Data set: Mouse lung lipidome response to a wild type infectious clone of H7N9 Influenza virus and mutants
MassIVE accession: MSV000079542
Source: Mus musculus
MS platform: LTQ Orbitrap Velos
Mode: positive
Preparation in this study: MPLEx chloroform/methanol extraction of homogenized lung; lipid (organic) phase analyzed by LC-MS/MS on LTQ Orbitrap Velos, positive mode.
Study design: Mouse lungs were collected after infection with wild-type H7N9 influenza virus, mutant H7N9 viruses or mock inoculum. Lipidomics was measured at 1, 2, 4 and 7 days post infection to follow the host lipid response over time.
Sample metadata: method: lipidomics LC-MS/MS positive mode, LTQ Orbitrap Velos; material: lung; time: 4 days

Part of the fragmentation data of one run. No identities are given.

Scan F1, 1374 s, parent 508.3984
> 141.102 2
> 289.164 4
> 307.150 39
> 307.779 3
> 367.347 3
> 421.326 2
> 443.429 1
> 445.329 100
> 448.436 3
> 462.390 2
> 463.355 33
> 464.043 2
> 490.415 11
> 491.308 4

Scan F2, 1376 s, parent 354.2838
> 103.034 100
> 119.063 1
> 175.025 68
> 266.970 8
> 294.235 1
> 296.069 1
> 309.222 4
> 318.042 1
> 319.257 1
> 335.011 1
> 336.275 13
> 337.185 35

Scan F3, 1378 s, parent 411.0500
> 217.017 100
> 327.077 4
> 369.122 6

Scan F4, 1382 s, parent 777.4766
> 321.227 5
> 377.219 12
> 422.340 3
> 463.303 4
> 508.266 4
> 528.204 5
> 584.318 4
> 592.527 10
> 602.209 3
> 640.421 17
> 696.376 100
> 714.432 3
> 758.836 4
> 759.602 10

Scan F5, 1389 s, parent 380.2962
> 212.106 19
> 268.169 46
> 321.209 6
> 324.231 32
> 339.219 2
> 380.294 100

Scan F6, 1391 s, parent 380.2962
> 212.055 4
> 268.114 100
> 269.072 8
> 320.216 4
> 321.151 41
> 322.167 5
> 324.252 67
> 325.136 9
> 335.216 17
> 337.080 4
> 338.256 2
> 339.132 62
> 362.223 27
> 363.244 12

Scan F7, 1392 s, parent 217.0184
> 119.033 10
> 128.881 12
> 154.959 64
> 157.067 82
> 158.095 16
> 159.040 19
> 172.992 68
> 175.206 24
> 175.949 72
> 185.034 10
> 187.068 10
> 189.149 9
> 198.971 100
> 200.125 16

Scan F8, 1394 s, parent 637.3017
> 100.112 2
> 147.116 2
> 184.073 8
> 239.046 2
> 337.023 10
> 353.187 5
> 393.085 19
> 469.115 6
> 525.177 46
> 581.239 100
> 637.295 9

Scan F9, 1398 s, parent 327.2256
> 123.155 2
> 137.097 3
> 175.083 10
> 197.067 2
> 215.174 2
> 227.085 2
> 250.945 100
> 251.930 4
> 253.175 7
> 267.167 8
> 281.250 3
> 285.257 7
> 309.256 28
> 310.313 8

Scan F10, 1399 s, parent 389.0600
> 100.120 7
> 269.269 7
> 279.173 15
> 283.312 16
> 315.131 10
> 326.401 24
> 329.365 8
> 331.379 7
> 333.209 8
> 344.208 21
> 353.266 14
> 370.421 30
> 371.348 100
> 372.370 22

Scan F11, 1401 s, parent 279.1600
> 137.106 6
> 148.938 26
> 165.044 6
> 167.014 8
> 177.179 5
> 181.094 5
> 195.149 4
> 205.002 100
> 221.220 8
> 223.103 4
> 233.152 4
> 243.179 28
> 251.261 5
> 261.163 71

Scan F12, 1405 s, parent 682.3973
> 165.030 2
> 241.062 1
> 297.124 2
> 353.186 30
> 525.215 7
> 581.279 49
> 637.339 100

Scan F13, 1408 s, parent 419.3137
> 85.081 17
> 127.096 53
> 148.921 10
> 265.230 9
> 271.140 6
> 275.047 100
> 293.110 32
> 359.161 11
> 361.177 7
> 373.410 8
> 374.341 12
> 400.773 6
> 401.376 38
> 402.269 17

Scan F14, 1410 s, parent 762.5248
> 184.004 17
> 184.972 2
> 506.195 2
> 577.568 100
> 578.518 2
> 621.668 2
> 663.630 1
> 664.631 2
> 675.525 1
> 677.579 1
> 702.525 3
> 717.554 1
> 744.619 16
> 745.692 1

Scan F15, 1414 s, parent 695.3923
> 184.072 19
> 195.036 3
> 195.907 3
> 251.924 3
> 342.370 3
> 353.185 16
> 391.317 4
> 431.213 3
> 436.742 3
> 506.346 4
> 525.218 4
> 581.278 28
> 637.338 100
> 695.388 11

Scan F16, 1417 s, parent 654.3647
> 390.308 3
> 469.431 13
> 511.418 4
> 555.625 5
> 567.302 5
> 573.660 6
> 591.510 12
> 594.185 3
> 596.490 4
> 609.364 11
> 611.515 3
> 619.539 5
> 636.341 22
> 637.361 100

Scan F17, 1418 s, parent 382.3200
> 103.055 100
> 123.117 4
> 175.059 46
> 319.152 9
> 322.133 11
> 337.170 32
> 338.111 6
> 340.304 4
> 341.207 9
> 346.284 4
> 347.323 5
> 351.983 3
> 364.300 48
> 365.317 19

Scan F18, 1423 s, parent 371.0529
> 129.044 14
> 146.933 8
> 194.973 18
> 241.077 11
> 259.123 39
> 294.945 13
> 310.978 18
> 313.253 4
> 325.192 3
> 328.966 100
> 352.224 7
> 353.106 24
> 354.306 6
> 355.031 79

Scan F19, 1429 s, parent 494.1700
> 184.087 8
> 293.223 6
> 401.315 6
> 405.420 6
> 420.232 9
> 431.218 48
> 433.463 7
> 434.410 10
> 448.514 14
> 449.392 100
> 458.405 12
> 475.463 24
> 476.401 86
> 477.446 16

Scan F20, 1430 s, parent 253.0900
> 123.149 6
> 141.122 5
> 151.110 3
> 153.095 5
> 165.187 6
> 169.111 5
> 175.098 4
> 179.100 5
> 193.104 14
> 195.047 44
> 196.975 9
> 210.990 60
> 217.142 17
> 235.174 100

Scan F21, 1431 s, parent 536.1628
> 147.065 3
> 149.044 54
> 167.055 11
> 221.083 12
> 223.062 10
> 225.041 3
> 239.094 5
> 281.050 76
> 299.060 100
> 326.964 5
> 341.016 11
> 344.975 20
> 359.027 15
> 415.035 45

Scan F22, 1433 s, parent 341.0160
> 91.057 4
> 95.085 7
> 97.101 3
> 109.101 5
> 111.116 2
> 121.101 1
> 123.116 2
> 137.131 1
> 183.061 1
> 209.078 2
> 281.247 5
> 296.293 51
> 324.985 96
> 341.016 100

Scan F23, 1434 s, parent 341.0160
> 137.044 13
> 253.137 13
> 267.329 13
> 281.205 70
> 285.245 16
> 295.153 21
> 296.233 44
> 299.258 42
> 309.299 12
> 322.322 32
> 323.208 100
> 324.372 18
> 325.081 47
> 326.015 33

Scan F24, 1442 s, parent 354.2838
> 103.035 100
> 175.052 69
> 175.820 1
> 267.030 5
> 294.269 1
> 309.313 4
> 318.398 2
> 319.352 1
> 336.419 12
> 337.272 31

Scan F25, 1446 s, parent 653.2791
> 99.026 6
> 147.116 3
> 255.023 2
> 273.033 2
> 311.085 2
> 329.096 22
> 353.000 5
> 385.158 3
> 409.062 19
> 465.126 1
> 485.093 7
> 541.155 70
> 597.217 100
> 653.279 31

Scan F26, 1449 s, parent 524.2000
> 104.107 56
> 184.072 100
> 258.109 3
> 341.302 3
> 506.358 13

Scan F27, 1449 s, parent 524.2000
> 184.041 26
> 339.374 2
> 373.157 1
> 445.546 2
> 446.253 5
> 447.133 57
> 448.076 1
> 461.470 2
> 479.454 4
> 505.686 3
> 506.434 100
> 507.344 4

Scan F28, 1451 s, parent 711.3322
> 460.435 23
> 570.577 70
> 613.552 100
> 624.539 22
> 648.601 24
> 651.529 47
> 652.590 31
> 653.597 59
> 665.610 34
> 679.433 20
> 692.666 37
> 693.565 74
> 694.554 40
> 702.436 20

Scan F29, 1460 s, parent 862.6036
> 120.965 11
> 163.111 2
> 184.072 100
> 185.077 2
> 207.997 52
> 219.171 2
> 329.667 2
> 356.015 2
> 457.726 2
> 603.394 2
> 655.562 9
> 677.540 10
> 775.522 8
> 847.149 2

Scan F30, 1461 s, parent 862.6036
> 184.049 1
> 576.271 1
> 655.595 3
> 676.915 2
> 677.593 12
> 761.520 11
> 775.540 10
> 802.550 1
> 817.522 100
> 818.537 2
> 826.532 1
> 830.571 2
> 844.604 26
> 845.638 3

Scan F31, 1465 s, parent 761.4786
> 124.999 3
> 135.080 2
> 149.045 1
> 151.075 4
> 184.072 100
> 185.076 13
> 191.142 16
> 207.137 5
> 299.058 1

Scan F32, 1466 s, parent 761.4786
> 184.010 30
> 185.016 8
> 207.024 11
> 410.222 7
> 506.148 5
> 548.270 8
> 576.507 13
> 589.516 8
> 642.369 5
> 660.212 14
> 698.467 81
> 716.450 100
> 743.515 24
> 744.585 5

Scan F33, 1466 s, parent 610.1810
> 149.044 17
> 167.055 3
> 184.072 6
> 221.083 27
> 239.094 12
> 266.998 3
> 281.050 15
> 285.009 31
> 299.061 19
> 344.974 5
> 355.068 100
> 400.983 12
> 415.035 10
> 418.994 7

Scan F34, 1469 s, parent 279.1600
> 123.004 4
> 148.974 20
> 151.177 3
> 165.158 3
> 167.072 7
> 205.014 100
> 219.080 6
> 221.145 5
> 223.093 3
> 233.208 3
> 235.092 3
> 243.135 10
> 251.118 3
> 261.148 43

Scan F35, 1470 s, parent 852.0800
> 184.018 13
> 666.636 6
> 667.666 14
> 711.642 9
> 754.676 7
> 764.589 7
> 765.612 13
> 791.768 6
> 792.608 17
> 793.543 48
> 816.211 9
> 833.617 15
> 834.791 100
> 835.587 6

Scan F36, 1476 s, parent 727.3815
> 184.135 2
> 347.293 3
> 369.243 7
> 370.169 12
> 448.212 3
> 597.467 4
> 629.562 28
> 651.931 3
> 653.523 17
> 654.397 89
> 667.682 6
> 669.321 100
> 669.947 6
> 709.502 12

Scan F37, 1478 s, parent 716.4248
> 184.107 5
> 207.116 7
> 410.194 16
> 531.712 6
> 548.337 7
> 575.586 11
> 618.502 5
> 653.618 4
> 657.482 4
> 670.582 14
> 671.465 100
> 673.346 3
> 698.505 16
> 699.622 6

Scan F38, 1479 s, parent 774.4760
> 184.107 18
> 339.290 8
> 589.551 38
> 633.574 10
> 653.432 14
> 676.736 11
> 714.512 9
> 715.404 8
> 716.499 13
> 718.483 8
> 738.766 8
> 756.594 100
> 757.509 15
> 758.716 7

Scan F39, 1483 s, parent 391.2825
> 113.065 32
> 148.894 86
> 166.901 23
> 260.238 3
> 261.126 21
> 275.179 1
> 279.078 100
> 279.928 2
> 328.241 1
> 331.298 1
> 335.207 1
> 346.220 2
> 373.356 9
> 374.290 2

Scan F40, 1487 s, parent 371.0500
> 128.998 10
> 147.053 9
> 194.982 21
> 241.148 12
> 259.177 43
> 295.066 8
> 309.376 4
> 311.119 9
> 325.332 5
> 326.291 4
> 329.030 100
> 352.340 6
> 353.175 32
> 355.118 41

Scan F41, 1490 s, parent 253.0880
> 59.057 34
> 123.101 9
> 137.058 5
> 151.047 7
> 168.999 7
> 179.101 7
> 189.110 5
> 192.931 31
> 195.024 66
> 197.044 9
> 207.224 24
> 210.906 93
> 217.109 36
> 235.110 100

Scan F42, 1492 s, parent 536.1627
> 104.107 9
> 149.044 60
> 167.055 13
> 221.083 12
> 223.063 10
> 239.094 7
> 281.050 76
> 299.061 100
> 318.144 8
> 326.964 6
> 341.016 11
> 344.975 25
> 359.027 15
> 415.035 42

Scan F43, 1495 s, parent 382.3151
> 100.072 4
> 103.046 100
> 175.100 74
> 220.255 4
> 283.057 3
> 323.166 4
> 324.202 4
> 336.378 5
> 337.335 37
> 340.840 4
> 346.248 10
> 347.327 6
> 364.314 44
> 365.331 16

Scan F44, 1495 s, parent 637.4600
> 102.067 3
> 117.091 4
> 124.080 3
> 131.070 2
> 133.085 33
> 155.099 2
> 177.111 11
> 184.072 4
> 199.124 2
> 221.137 3
> 337.023 3
> 393.085 6
> 525.177 25
> 581.240 100

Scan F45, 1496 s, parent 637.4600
> 177.040 3
> 355.911 5
> 377.938 5
> 385.352 4
> 494.531 4
> 502.967 19
> 525.206 4
> 581.286 92
> 582.284 10
> 585.211 4
> 607.121 4
> 619.671 4
> 620.728 7
> 629.163 100

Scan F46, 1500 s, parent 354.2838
> 103.086 100
> 175.068 73
> 267.013 3
> 294.244 1
> 296.214 1
> 309.245 3
> 318.307 1
> 335.343 1
> 336.402 9
> 337.253 36

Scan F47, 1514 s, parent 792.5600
> 184.020 3
> 605.565 12
> 606.588 18
> 607.589 100
> 608.660 3
> 651.586 10
> 705.433 2
> 729.924 1
> 732.534 2
> 734.619 3
> 749.502 4
> 756.586 2
> 774.570 34
> 775.461 4

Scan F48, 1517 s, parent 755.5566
> 285.319 8
> 499.202 9
> 549.418 13
> 572.569 27
> 614.122 21
> 614.858 8
> 653.626 9
> 657.614 23
> 695.608 10
> 696.486 100
> 697.589 27
> 699.451 12
> 737.489 65
> 738.427 9

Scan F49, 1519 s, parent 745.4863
> 107.868 2
> 135.080 14
> 149.096 5
> 150.186 2
> 163.146 6
> 184.072 35
> 185.078 3
> 191.142 100
> 226.208 2
> 409.447 2
> 448.808 2
> 469.097 2
> 474.394 2
> 705.177 3

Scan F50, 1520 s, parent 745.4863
> 184.001 8
> 191.068 50
> 325.186 7
> 410.188 29
> 508.351 9
> 532.143 31
> 588.318 34
> 604.611 9
> 644.301 77
> 647.493 10
> 683.951 7
> 700.423 100
> 727.470 27
> 728.462 9

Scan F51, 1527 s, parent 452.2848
> 125.114 4
> 258.304 7
> 354.372 4
> 374.310 5
> 378.364 5
> 389.289 19
> 392.313 15
> 396.240 7
> 407.271 100
> 408.094 7
> 416.431 11
> 434.319 69
> 435.389 51
> 443.831 11

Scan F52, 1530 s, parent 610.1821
> 149.044 45
> 167.054 11
> 184.072 7
> 221.083 56
> 225.041 6
> 239.094 26
> 266.997 14
> 281.050 34
> 285.008 100
> 299.060 45
> 344.974 15
> 355.068 78
> 400.983 24
> 418.994 18

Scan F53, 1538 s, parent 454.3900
> 95.087 5
> 107.049 2
> 115.046 2
> 134.993 100
> 321.247 2
> 389.929 4
> 391.248 53
> 394.457 4
> 395.451 2
> 409.325 27
> 410.232 2
> 419.399 2
> 436.433 18
> 437.417 6

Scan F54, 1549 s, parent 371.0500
> 129.089 10
> 146.999 9
> 195.006 21
> 241.095 13
> 259.141 40
> 268.929 5
> 295.078 11
> 310.884 16
> 325.248 3
> 326.249 4
> 328.970 100
> 353.105 27
> 354.148 5
> 355.081 26

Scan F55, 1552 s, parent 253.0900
> 123.092 5
> 169.096 4
> 177.118 5
> 183.217 4
> 193.138 12
> 195.019 54
> 197.216 9
> 207.233 11
> 210.157 6
> 211.036 51
> 217.140 28
> 225.159 3
> 235.212 100
> 236.143 7

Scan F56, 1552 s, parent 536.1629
> 149.044 54
> 167.055 13
> 221.083 11
> 223.063 10
> 225.042 3
> 239.094 6
> 281.050 75
> 299.061 100
> 326.965 6
> 341.017 10
> 344.975 24
> 355.068 3
> 359.027 17
> 415.035 44

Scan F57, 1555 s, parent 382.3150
> 103.042 100
> 175.056 59
> 319.221 3
> 322.129 13
> 323.170 6
> 324.221 7
> 325.185 6
> 337.164 28
> 340.087 4
> 346.231 6
> 347.332 10
> 364.235 49
> 365.307 21
> 382.316 12

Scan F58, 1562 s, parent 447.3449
> 141.079 76
> 148.933 8
> 167.051 3
> 288.107 11
> 289.083 100
> 307.240 34
> 384.402 3
> 387.442 5
> 390.191 5
> 402.398 7
> 411.344 4
> 429.299 36
> 430.305 7
> 431.106 50

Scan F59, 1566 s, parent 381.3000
> 137.179 3
> 215.161 4
> 227.173 4
> 251.178 4
> 269.061 9
> 293.274 4
> 303.191 3
> 321.290 14
> 325.241 19
> 335.357 5
> 337.305 3
> 345.301 10
> 363.307 100
> 364.297 9

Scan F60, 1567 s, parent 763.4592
> 184.019 19
> 184.935 6
> 219.084 20
> 220.164 22
> 577.549 16
> 578.533 100
> 622.450 6
> 690.476 8
> 698.551 11
> 703.521 5
> 704.471 6
> 715.436 9
> 745.525 20
> 746.506 9

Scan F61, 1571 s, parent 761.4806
> 184.008 17
> 185.076 2
> 203.106 6
> 219.090 100
> 464.131 3
> 506.174 3
> 575.958 4
> 576.614 7
> 631.562 3
> 632.409 6
> 688.275 20
> 742.914 4
> 743.761 13
> 744.591 25

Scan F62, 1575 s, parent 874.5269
> 184.053 15
> 662.526 7
> 689.142 10
> 689.793 100
> 756.519 12
> 787.630 31
> 806.724 9
> 814.300 9
> 815.431 7
> 824.664 14
> 838.667 20
> 840.614 12
> 842.719 11
> 856.625 81

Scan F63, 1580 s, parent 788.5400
> 183.964 14
> 570.255 1
> 603.542 100
> 604.621 1
> 610.427 2
> 647.510 4
> 688.468 1
> 711.567 2
> 729.564 1
> 752.488 2
> 770.544 27
> 771.623 2

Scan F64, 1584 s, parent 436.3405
> 98.984 34
> 100.112 100
> 119.085 5
> 149.023 12
> 164.187 3
> 251.046 5
> 255.001 3
> 328.013 3
> 344.300 6
> 394.122 4
> 436.345 12

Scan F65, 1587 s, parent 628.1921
> 206.948 8
> 222.957 34
> 241.053 2
> 341.286 17
> 342.300 2
> 355.056 20
> 371.052 100
> 389.055 3
> 445.087 33
> 591.841 3
> 593.164 32
> 609.720 2
> 610.514 7
> 611.268 7

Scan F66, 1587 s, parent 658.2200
> 206.963 9
> 223.033 30
> 224.055 10
> 224.989 15
> 355.089 23
> 356.073 14
> 357.142 43
> 371.089 59
> 372.096 48
> 373.082 100
> 445.210 13
> 446.101 16
> 447.105 51
> 595.089 33

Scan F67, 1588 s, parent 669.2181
> 444.004 31
> 484.443 33
> 549.473 35
> 571.662 100
> 581.368 20
> 593.232 19
> 605.659 21
> 608.530 19
> 613.375 66
> 623.073 19
> 633.508 28
> 650.622 34
> 651.484 96
> 652.298 44

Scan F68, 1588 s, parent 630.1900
> 207.006 8
> 223.057 29
> 224.063 11
> 225.117 23
> 355.160 15
> 357.131 15
> 371.177 56
> 372.082 37
> 373.101 100
> 446.137 16
> 447.106 49
> 595.063 67
> 612.530 17
> 613.282 21

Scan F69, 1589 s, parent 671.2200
> 385.306 24
> 483.572 19
> 484.823 17
> 490.341 17
> 541.412 24
> 551.583 19
> 563.906 21
> 573.010 41
> 573.750 100
> 613.478 38
> 615.355 23
> 652.753 55
> 653.546 68
> 654.344 37

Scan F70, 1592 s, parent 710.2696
> 206.997 27
> 371.190 42
> 506.393 28
> 525.516 30
> 574.419 37
> 612.591 42
> 647.497 96
> 652.408 38
> 665.586 60
> 674.523 33
> 678.565 29
> 691.772 28
> 692.501 100
> 693.618 65

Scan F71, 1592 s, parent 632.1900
> 223.067 22
> 225.111 40
> 371.071 30
> 372.126 30
> 373.132 100
> 374.092 49
> 375.067 84
> 447.279 45
> 448.152 34
> 449.118 33
> 569.398 21
> 597.104 94
> 614.588 82
> 615.339 24

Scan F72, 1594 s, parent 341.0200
> 97.093 30
> 109.131 21
> 249.297 15
> 267.257 83
> 281.202 51
> 285.247 100
> 295.296 17
> 296.331 34
> 299.306 33
> 305.240 16
> 322.252 14
> 323.281 94
> 324.874 56
> 325.977 60

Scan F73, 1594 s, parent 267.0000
> 98.984 1
> 109.101 1
> 116.967 1
> 119.086 1
> 123.080 1
> 150.955 1
> 169.085 2
> 193.003 1
> 249.183 1
> 250.966 1
> 251.975 1
> 266.998 100

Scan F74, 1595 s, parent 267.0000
> 123.164 7
> 151.109 7
> 155.148 6
> 165.156 5
> 169.121 21
> 179.178 6
> 207.169 8
> 209.207 6
> 211.171 20
> 221.247 12
> 225.194 7
> 231.239 23
> 239.160 10
> 249.210 100

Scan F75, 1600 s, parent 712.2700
> 373.083 40
> 571.547 38
> 596.642 22
> 602.609 23
> 613.601 33
> 614.573 23
> 625.184 23
> 631.424 27
> 649.434 43
> 653.431 42
> 656.352 30
> 667.318 29
> 682.011 24
> 694.547 100

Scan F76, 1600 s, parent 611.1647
> 149.044 22
> 221.083 27
> 222.084 13
> 239.094 14
> 281.050 13
> 282.050 10
> 285.008 31
> 286.008 20
> 299.060 15
> 300.061 14
> 355.068 62
> 356.069 100
> 401.983 12
> 416.035 11

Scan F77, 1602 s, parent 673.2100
> 399.212 24
> 400.238 17
> 484.145 24
> 532.360 47
> 552.579 15
> 574.571 14
> 575.578 20
> 613.450 21
> 615.468 16
> 629.280 14
> 638.438 43
> 654.767 28
> 655.567 100
> 656.568 35

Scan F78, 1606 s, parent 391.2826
> 113.082 58
> 127.078 2
> 141.104 8
> 148.990 100
> 166.998 22
> 233.195 19
> 251.118 8
> 261.046 62
> 265.229 2
> 279.153 94
> 289.102 7
> 293.288 2
> 307.270 2
> 373.393 7

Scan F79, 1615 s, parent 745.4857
> 184.072 100
> 185.076 9
> 212.781 6
> 219.173 22
> 298.186 4
> 317.078 4
> 351.092 4
> 360.136 4
> 445.063 6
> 450.409 4
> 461.201 6
> 508.377 4
> 534.741 5
> 573.090 4

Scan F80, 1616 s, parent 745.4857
> 184.016 4
> 203.130 6
> 219.077 100
> 219.974 3
> 489.187 3
> 560.455 3
> 604.712 6
> 647.600 7
> 671.872 7
> 672.508 11
> 686.445 4
> 715.484 3
> 727.573 25
> 728.496 51

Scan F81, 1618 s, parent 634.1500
> 293.306 10
> 493.501 14
> 536.456 16
> 573.608 13
> 598.893 14
> 615.611 31
> 616.451 45
> 617.408 100

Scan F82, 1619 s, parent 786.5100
> 183.997 53
> 579.447 5
> 601.582 100
> 614.685 12
> 645.593 17
> 688.624 7
> 699.568 5
> 723.809 5
> 726.441 8
> 727.693 9
> 728.626 13
> 750.579 6
> 768.540 51
> 769.324 9

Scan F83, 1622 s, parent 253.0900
> 123.080 9
> 147.089 6
> 165.174 4
> 169.036 9
> 177.101 5
> 179.167 5
> 192.994 15
> 194.221 4
> 195.031 69
> 207.243 14
> 211.012 86
> 217.234 34
> 235.143 100
> 236.248 5

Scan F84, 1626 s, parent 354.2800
> 103.060 100
> 175.063 76
> 267.013 29
> 285.058 2
> 294.237 1
> 309.282 3
> 318.286 1
> 336.184 9
> 337.222 36
> 339.098 2

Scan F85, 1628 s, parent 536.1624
> 147.065 3
> 149.044 56
> 167.055 13
> 221.083 13
> 223.062 11
> 225.042 3
> 239.094 6
> 281.050 75
> 299.061 100
> 326.965 5
> 341.017 9
> 344.975 22
> 359.027 14
> 415.035 46

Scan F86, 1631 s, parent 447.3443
> 99.086 17
> 141.060 83
> 149.004 8
> 167.029 8
> 279.118 5
> 289.069 100
> 307.158 35
> 335.239 25
> 343.138 4
> 384.350 4
> 402.352 16
> 429.397 29
> 430.311 6
> 431.089 93

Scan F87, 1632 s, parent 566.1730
> 281.046 34
> 297.029 25
> 298.980 20
> 372.023 26
> 461.150 14
> 468.448 17
> 485.449 15
> 503.228 48
> 506.290 18
> 508.518 12
> 521.267 100
> 547.683 30
> 548.475 99
> 549.418 36

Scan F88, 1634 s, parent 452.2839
> 258.295 8
> 365.830 5
> 376.039 6
> 389.184 27
> 392.168 17
> 393.196 6
> 394.251 7
> 402.382 12
> 407.175 100
> 416.298 10
> 433.683 15
> 434.320 70
> 435.308 50
> 443.742 7

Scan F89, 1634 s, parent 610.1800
> 149.044 26
> 167.055 6
> 221.083 35
> 225.042 4
> 239.094 17
> 266.998 7
> 281.050 18
> 285.008 51
> 299.060 28
> 344.975 8
> 355.068 100
> 400.983 17
> 415.036 9
> 418.993 9

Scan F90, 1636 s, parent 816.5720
> 184.085 18
> 629.632 5
> 630.679 9
> 631.586 97
> 675.531 9
> 676.505 31
> 716.465 44
> 756.536 5
> 757.422 2
> 780.643 6
> 797.885 6
> 798.567 100
> 799.600 7
> 816.564 10

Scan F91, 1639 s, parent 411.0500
> 104.992 2
> 217.017 100
> 327.076 2
> 329.241 19
> 369.124 2
